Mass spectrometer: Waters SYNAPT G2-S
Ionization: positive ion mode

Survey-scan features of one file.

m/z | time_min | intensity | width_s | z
170.095 | 9.61 | 5.5e3 | 250 | 1
337.230 | 9.61 | 3.8e3 | 12 | 1
144.100 | 9.61 | 3.3e3 | 92 | 1
443.327 | 9.61 | 3.2e3 | 20 | -
226.949 | 9.67 | 3.9e3 | 167 | -
173.077 | 9.72 | 1.0e4 | 253 | -
215.123 | 9.72 | 3.6e3 | 250 | 1
158.962 | 9.72 | 2.5e3 | 171 | -
325.267 | 9.80 | 6.2e3 | 16 | 1
217.102 | 9.86 | 6.5e3 | 250 | 1
369.293 | 9.94 | 2.9e3 | 24 | 1
311.123 | 10.00 | 3.0e3 | 23 | -
550.621 | 10.07 | 3.7e3 | 15 | 1
229.138 | 10.19 | 5.2e3 | 253 | 1
413.260 | 10.59 | 5.0e3 | 20 | 1
610.175 | 12.38 | 6.5e3 | 20 | 1
125.081 | 12.49 | 2.5e3 | 246 | -
124.086 | 12.76 | 1.1e4 | 253 | -
273.164 | 12.84 | 2.4e3 | 253 | 1
684.193 | 12.90 | 2.4e3 | 20 | 1
685.426 | 13.03 | 6.0e3 | 16 | 1
216.920 | 13.22 | 3.7e3 | 20 | -
103.955 | 13.22 | 2.3e3 | 36 | -
226.949 | 13.30 | 2.3e4 | 12 | -
158.962 | 13.30 | 9.2e3 | 12 | -
230.138 | 13.30 | 4.9e3 | 15 | -
194.116 | 13.30 | 3.0e3 | 15 | -
118.085 | 13.36 | 5.8e3 | 12 | -
125.985 | 13.42 | 4.9e3 | 20 | -
130.957 | 13.42 | 4.7e3 | 12 | -
113.963 | 13.63 | 1.4e4 | 36 | -
137.986 | 13.77 | 9.9e3 | 44 | 1
141.957 | 13.77 | 3.2e3 | 39 | -
126.970 | 13.77 | 3.2e3 | 44 | -
117.934 | 13.77 | 2.3e3 | 42 | -
190.931 | 13.82 | 5.0e3 | 47 | -
218.926 | 14.15 | 2.3e3 | 55 | -
